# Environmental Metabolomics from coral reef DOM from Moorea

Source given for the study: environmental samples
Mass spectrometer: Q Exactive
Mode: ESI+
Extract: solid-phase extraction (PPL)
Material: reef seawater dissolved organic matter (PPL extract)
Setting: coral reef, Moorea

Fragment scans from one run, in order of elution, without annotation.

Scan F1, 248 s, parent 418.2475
77.0057 28;
89.0599 2;
95.0161 68;
117.0912 2;
121.0318 9;
145.0683 59;
147.0474 100;
165.0581 8;
189.0945 28;
191.0737 16;
233.1205 5;
235.0999 9;
277.1464 3;
365.1997 12

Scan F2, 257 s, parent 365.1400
119.0860 4;
241.0969 4;
241.1234 4;
245.0923 6;
255.0779 13;
260.0792 7;
261.0871 6;
269.0923 7;
273.0872 21;
287.1032 19;
289.1182 4;
297.0876 12;
301.1154 6;
301.1463 4;
305.1125 10;
315.0981 33;
315.1331 6;
319.1230 5;
329.1122 30;
333.1087 71;
333.1449 8;
347.1238 100

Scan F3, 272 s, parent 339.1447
105.0699 32;
145.1013 39;
157.1018 33;
159.0810 31;
161.0967 31;
171.1168 28;
173.0966 50;
177.0913 32;
187.1121 38;
201.0911 42;
215.1068 57;
229.1225 48;
243.1015 42;
257.1160 32;
261.1142 48;
275.1295 52;
289.1131 30;
303.1232 41;
307.1279 70;
321.1357 76;
322.1307 33;
339.1484 100

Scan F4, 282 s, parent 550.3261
77.0057 21;
89.0598 3;
95.0161 55;
109.0651 3;
121.0318 8;
145.0682 23;
147.0474 100;
165.0578 8;
167.0707 3;
189.0943 11;
191.0737 27;
235.0999 9;
447.3481 3;
497.2783 3

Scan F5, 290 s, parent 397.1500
95.0494 50;
173.0964 56;
201.0915 54;
213.0914 58;
227.1071 65;
231.1018 54;
231.1377 53;
241.1229 52;
255.1019 58;
259.0948 52;
269.1175 52;
273.1127 66;
287.1284 78;
301.1082 61;
315.1232 58;
319.1199 58;
333.1349 86;
347.1133 50;
351.1456 51;
361.1262 59;
361.1678 60;
379.1363 100

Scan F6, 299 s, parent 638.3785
77.0056 15;
89.0599 5;
95.0161 48;
121.0318 8;
133.0860 2;
135.0811 2;
145.0683 20;
147.0474 100;
147.0806 2;
165.0574 9;
189.0938 9;
191.0738 30;
235.1007 9;
447.3462 2

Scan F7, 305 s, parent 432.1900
95.0493 37;
109.0651 37;
189.0903 38;
231.1019 48;
259.0970 45;
273.1123 50;
277.1073 46;
287.0914 36;
291.1228 60;
301.1071 42;
305.1021 45;
319.1177 73;
323.1130 37;
333.1334 64;
337.1284 57;
347.1126 58;
351.1443 61;
365.1234 80;
369.1569 41;
379.1369 87;
383.1349 47;
397.1497 100

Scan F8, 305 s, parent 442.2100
283.1331 46;
287.1278 42;
301.1070 57;
301.1433 40;
315.1228 56;
329.1019 41;
329.1387 62;
333.1336 41;
343.1172 42;
343.1549 65;
347.1119 46;
347.1500 51;
361.1280 73;
361.1659 73;
371.1494 45;
375.1466 41;
379.1360 54;
389.1214 39;
389.1631 85;
407.1327 100;
407.1716 93;
425.1429 47

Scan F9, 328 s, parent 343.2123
107.0857 79;
109.0650 61;
119.0857 61;
121.1014 56;
135.0806 60;
139.0756 76;
149.0964 86;
159.1170 65;
161.0964 52;
165.0913 55;
177.0914 50;
179.1070 96;
187.1119 67;
205.1226 100;
217.1593 59;
221.1538 66;
233.1177 67;
251.1280 69;
261.1855 58;
271.1688 51;
289.1799 76;
307.1889 59

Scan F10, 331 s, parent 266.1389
85.0286 42;
105.0701 88;
115.0757 8;
117.0550 12;
122.0967 100;
145.0501 12;
149.0233 15;
149.0964 8;
150.0269 20;
162.0916 8;
188.1055 15;
203.1073 12;
206.0804 14;
206.1176 96;
208.0692 14;
220.1363 11;
234.0762 28;
234.1125 23;
248.0942 11;
248.1321 33;
249.1111 16;
266.1364 78

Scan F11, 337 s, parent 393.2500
89.0598 52;
117.0548 100;
157.1014 48;
159.1170 35;
185.0961 38;
199.1117 38;
227.1080 38;
241.1236 48;
255.1392 42;
269.1176 51;
283.1335 39;
287.1283 38;
301.1446 52;
315.1240 51;
329.1396 53;
333.1359 40;
347.1497 42;
357.1296 34;
357.1716 40;
361.1326 49;
375.1401 75;
375.1893 45

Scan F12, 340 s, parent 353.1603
95.0493 26;
119.0857 29;
145.1015 28;
157.1017 31;
159.0808 28;
161.0963 29;
170.0814 36;
171.1172 26;
173.0963 32;
187.1121 33;
201.0913 30;
215.1074 41;
229.1227 44;
243.1378 26;
257.1176 36;
271.1335 35;
275.1285 38;
289.1440 38;
307.1545 26;
317.1389 61;
335.1498 63;
353.1627 100

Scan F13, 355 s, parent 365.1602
135.0806 25;
136.0759 24;
145.1014 24;
157.1014 21;
171.1169 22;
173.0968 22;
199.1120 22;
227.1071 25;
241.1230 28;
255.1378 22;
259.1325 23;
269.1180 21;
287.1287 22;
301.1161 26;
301.1442 25;
305.1400 21;
319.1544 24;
329.1382 25;
329.1752 24;
347.1502 36;
347.1864 23;
365.1572 100

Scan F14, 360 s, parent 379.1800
81.0702 42;
93.0700 28;
95.0857 31;
105.0700 35;
107.0858 32;
109.1013 30;
119.0857 33;
131.0858 31;
143.0859 30;
145.1014 43;
157.1013 44;
159.1170 33;
171.1172 33;
177.0911 28;
199.1119 29;
213.1279 29;
255.1386 36;
301.1440 30;
315.1600 36;
343.1550 32;
361.1668 41;
379.1764 100

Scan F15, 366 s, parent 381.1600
107.0857 57;
109.0650 53;
145.1013 58;
150.0552 100;
157.1015 54;
171.1172 56;
173.0963 63;
215.1070 70;
229.1225 59;
243.1015 56;
243.1380 54;
257.1174 59;
271.1337 53;
275.1284 53;
285.1131 56;
285.1490 53;
303.1232 73;
303.1596 54;
317.1401 50;
345.1709 64;
363.1437 66;
363.1823 72

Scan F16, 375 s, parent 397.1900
107.0857 66;
109.0650 63;
157.1021 64;
161.0965 74;
189.0908 63;
203.1070 79;
213.1278 64;
223.0946 68;
231.1023 64;
241.1233 73;
255.1390 76;
259.1333 64;
273.1487 73;
283.1336 66;
301.1443 100;
315.1603 65;
319.1557 70;
333.1718 68;
347.1507 72;
361.1664 73;
362.1693 67;
379.1783 65

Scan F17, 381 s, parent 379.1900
210.0916 3;
212.1083 3;
227.1206 6;
238.0869 3;
240.0880 2;
241.0978 41;
255.1133 80;
283.1079 100;
301.1435 2;
315.1336 53;
347.1585 4;
361.1650 3

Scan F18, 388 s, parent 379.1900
145.1012 2;
207.1017 2;
210.0920 2;
227.1196 9;
238.0867 3;
240.0895 13;
241.0984 12;
241.1227 2;
255.1133 51;
255.1367 3;
266.0815 8;
268.0846 20;
283.1079 100;
287.1392 73;
301.1439 3;
315.1335 47;
347.1607 47;
361.1657 3

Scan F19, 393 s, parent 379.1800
105.0701 48;
107.0857 63;
109.1014 52;
119.0858 49;
157.1013 56;
161.0962 47;
171.1173 63;
173.0963 49;
199.1126 53;
213.1275 50;
241.1210 62;
255.1375 66;
269.1525 48;
273.1488 52;
283.1335 57;
287.1323 64;
301.1438 72;
315.1301 100;
315.1606 49;
329.1394 48;
347.1552 66;
361.1651 94

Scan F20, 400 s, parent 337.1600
93.0702 38;
107.0858 54;
109.0651 39;
119.0858 53;
125.0962 38;
133.1015 38;
145.1016 37;
157.1013 47;
159.1172 53;
161.0965 39;
171.1173 40;
199.1121 42;
213.1281 43;
217.1226 42;
231.1380 45;
245.1541 46;
259.1334 49;
273.1490 46;
291.1595 45;
301.1432 39;
319.1543 74;
337.1642 100

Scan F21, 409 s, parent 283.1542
81.0702 35;
107.0858 69;
109.0650 38;
111.0807 38;
113.0599 55;
119.0857 44;
123.0806 46;
125.0963 45;
133.1013 35;
145.1014 40;
151.0757 42;
159.1172 40;
163.1120 45;
177.0914 38;
181.0865 94;
181.1221 38;
205.1227 70;
223.1325 100;
233.1176 37;
251.1284 35;
265.1432 83;
283.1527 71

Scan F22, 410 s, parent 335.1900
81.0702 55;
93.0700 48;
95.0856 62;
105.0701 65;
107.0857 67;
119.0857 52;
121.1014 47;
133.1013 50;
145.1015 56;
157.1014 52;
159.1171 48;
171.1170 53;
183.1172 61;
187.1119 56;
215.1073 55;
229.1228 50;
258.1132 63;
261.1490 100;
271.1696 48;
299.2008 49;
303.1297 48;
317.1750 80

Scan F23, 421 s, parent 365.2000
107.0856 46;
109.0650 40;
109.1013 45;
119.0857 44;
133.1013 43;
157.1013 51;
161.0964 38;
171.1170 44;
213.0914 37;
213.1276 38;
219.1018 40;
259.1337 37;
273.1225 85;
287.1292 45;
287.1646 37;
301.1800 41;
305.1400 37;
329.1751 57;
333.1361 44;
347.1490 37;
347.1860 55;
365.1956 100

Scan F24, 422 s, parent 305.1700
81.0701 53;
105.0700 51;
107.0857 65;
109.0649 58;
109.1013 65;
115.0755 62;
119.0857 58;
143.0857 70;
145.1013 61;
151.0756 97;
157.1014 78;
159.1172 58;
171.1171 64;
185.1326 82;
199.1121 49;
199.1485 70;
213.1282 52;
227.1433 100;
245.1179 67;
245.1542 66;
273.1491 67;
287.1647 79

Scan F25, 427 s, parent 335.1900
93.0700 75;
95.0856 71;
105.0699 83;
107.0856 95;
109.1014 75;
119.0857 87;
133.1014 73;
145.1013 74;
157.1015 71;
159.1172 80;
173.0965 79;
183.1173 86;
187.1121 69;
197.1328 75;
211.1123 82;
215.1073 69;
229.1227 78;
243.1380 81;
258.1124 87;
299.2006 87;
317.1748 100;
317.2117 78

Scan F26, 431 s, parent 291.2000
81.0702 67;
93.0701 50;
105.0700 59;
107.0856 48;
109.1014 45;
119.0857 52;
131.0857 51;
133.1014 50;
138.1279 99;
139.1313 79;
143.0859 52;
145.1014 100;
157.1014 81;
159.1171 55;
171.1171 66;
173.0962 47;
175.1119 42;
185.1328 47;
231.1379 43;
245.1539 41;
273.1484 56;
273.1847 47

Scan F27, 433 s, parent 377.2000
81.0702 28;
93.0700 32;
95.0494 30;
95.0857 32;
105.0700 31;
107.0857 33;
109.0651 33;
109.1016 35;
119.0859 43;
131.0856 29;
133.1014 30;
143.0858 31;
145.1014 32;
157.1015 33;
171.1168 27;
173.0961 28;
183.1172 30;
197.1333 31;
285.1491 28;
299.1647 31;
359.1872 38;
377.1960 100

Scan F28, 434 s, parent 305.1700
81.0702 46;
93.0701 45;
95.0856 41;
105.0701 45;
107.0857 53;
109.0650 61;
119.0857 48;
131.0857 43;
143.0859 40;
145.1014 53;
157.1015 60;
159.1170 54;
171.1169 48;
185.1326 57;
195.1171 40;
209.1329 45;
213.1278 80;
227.1434 77;
245.1532 44;
255.1383 65;
263.1645 59;
287.1646 100

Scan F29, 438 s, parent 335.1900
81.0701 50;
93.0701 52;
95.0857 48;
105.0700 48;
107.0857 57;
109.1013 64;
119.0857 68;
123.0805 44;
133.1014 52;
145.1013 59;
157.1016 55;
159.1171 56;
161.0964 46;
171.1171 58;
173.0965 43;
187.1123 42;
229.1222 43;
243.1378 58;
257.1539 49;
299.2004 81;
317.1749 63;
317.2117 100

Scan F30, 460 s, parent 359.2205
81.0701 6;
83.0494 4;
93.0701 5;
95.0856 6;
105.0700 5;
107.0858 5;
109.1015 6;
119.0857 5;
131.0857 5;
143.0860 5;
145.1017 6;
157.1012 6;
171.1168 4;
181.1012 5;
183.1171 7;
189.0894 8;
197.1331 6;
223.1486 5;
225.1279 5;
281.1903 6;
299.2007 8;
359.2204 100
